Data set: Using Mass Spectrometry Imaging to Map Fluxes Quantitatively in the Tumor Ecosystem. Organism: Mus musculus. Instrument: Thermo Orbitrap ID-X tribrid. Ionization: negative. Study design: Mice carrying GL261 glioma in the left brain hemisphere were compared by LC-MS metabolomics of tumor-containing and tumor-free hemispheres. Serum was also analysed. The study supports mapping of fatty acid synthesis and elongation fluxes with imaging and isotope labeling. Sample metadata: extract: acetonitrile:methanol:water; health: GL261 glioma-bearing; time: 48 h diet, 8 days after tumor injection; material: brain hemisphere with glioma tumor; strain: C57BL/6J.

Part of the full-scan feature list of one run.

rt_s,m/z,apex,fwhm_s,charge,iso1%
887,98.025,6.5e3,14,-,-
887,93.009,2.2e3,8,-,-
887,91.030,1.6e3,18,-,-
889,157.123,6.4e3,8,-,-
889,130.087,4.1e3,98,-,-
889,102.056,3.2e3,18,-,-
889,154.960,2.9e3,30,-,-
889,111.009,1.6e3,24,-,-
891,94.993,2.5e4,8,-,-
891,83.025,6.3e3,16,-,-
891,116.959,3.2e3,38,-,-
891,88.988,2.1e3,32,-,-
893,176.961,6.5e3,32,-,-
895,78.958,3.1e4,10,-,-
895,91.040,5.8e3,26,-,-
895,107.934,3.4e3,14,-,-
895,75.009,3.0e3,26,-,-
895,97.041,2.8e3,52,-,-
895,86.025,2.2e3,26,-,-
895,154.947,1.8e3,10,-,-
897,191.020,1.5e4,12,-,-
897,166.054,7.6e3,20,1,9
897,99.020,4.4e3,12,-,-
897,350.914,3.7e3,12,-,-
897,74.025,2.9e3,73,-,-
897,143.108,1.9e3,40,-,-
897,113.024,1.7e3,60,-,-
897,105.044,1.6e3,28,-,-
897,256.947,1.6e3,14,-,-
899,95.980,7.7e3,26,-,-
899,162.982,2.6e3,52,-,-
899,87.003,1.8e3,12,-,-
901,88.988,2.6e3,8,-,-
901,82.030,2.1e3,49,-,-
901,113.036,2.0e3,52,-,-
901,77.970,1.8e3,34,-,-
903,548.867,1.3e4,119,-,-
903,157.123,5.8e3,26,-,-
903,157.949,4.0e3,14,-,-
903,125.900,4.0e3,26,-,-
903,93.009,2.5e3,18,-,-
903,116.035,2.1e3,16,-,-
903,746.812,1.9e3,46,-,-
905,526.885,1.2e4,109,-,-
905,93.019,6.2e3,10,-,-
905,99.926,4.8e3,8,-,-
905,96.960,3.9e3,34,-,-
905,107.934,3.5e3,10,-,-
905,351.924,2.2e3,66,-,-
905,101.061,1.8e3,18,-,-
907,133.014,7.0e3,16,-,-
907,121.041,3.2e3,36,-,-
907,179.056,2.9e3,14,-,-
907,127.897,1.7e3,32,-,-
909,98.025,6.1e3,22,-,-
909,129.056,2.1e3,22,-,-
911,94.980,2.0e4,12,-,-
911,88.040,7.1e3,18,-,-
911,83.025,6.9e3,32,-,-
911,87.045,2.4e3,16,-,-
911,160.949,2.2e3,12,-,-
911,110.025,1.9e3,34,-,-
911,111.020,1.9e3,24,-,-
913,274.882,1.3e4,77,-,-
913,126.905,9.9e3,34,-,-
913,117.929,7.5e3,8,-,-
913,195.906,5.8e3,8,-,-
913,172.958,4.1e3,88,-,-
913,272.883,3.8e3,12,-,-
913,154.947,3.7e3,18,-,-
913,88.988,2.7e3,20,-,-
913,351.311,2.6e3,10,-,-
913,245.879,2.5e3,10,-,-
913,93.009,2.5e3,12,-,-
913,114.935,2.2e3,26,-,-
913,87.003,2.1e3,14,-,-
913,275.882,1.9e3,20,-,-
913,118.927,1.7e3,8,-,-
915,191.020,1.7e4,18,-,-
915,95.980,7.5e3,18,-,-
915,176.961,7.3e3,22,-,-
915,97.041,3.1e3,34,-,-
915,80.965,3.0e3,38,-,-
915,170.997,1.8e3,68,-,-
917,133.014,6.6e3,28,-,-
917,178.051,4.3e3,48,-,-
917,372.891,2.4e3,123,-,-
917,116.035,2.0e3,30,-,-
917,272.925,1.7e3,24,-,-
919,570.848,7.3e3,121,-,-
919,216.922,2.7e3,22,-,-
919,118.009,2.6e3,67,-,-
919,390.878,2.4e3,26,-,-
919,571.835,1.7e3,12,-,-
919,136.040,1.6e3,55,-,-
919,482.846,1.6e3,14,-,-
921,350.914,5.4e3,16,-,-
921,350.911,2.6e3,42,-,-
921,200.953,2.4e3,48,-,-
921,87.003,2.4e3,8,-,-
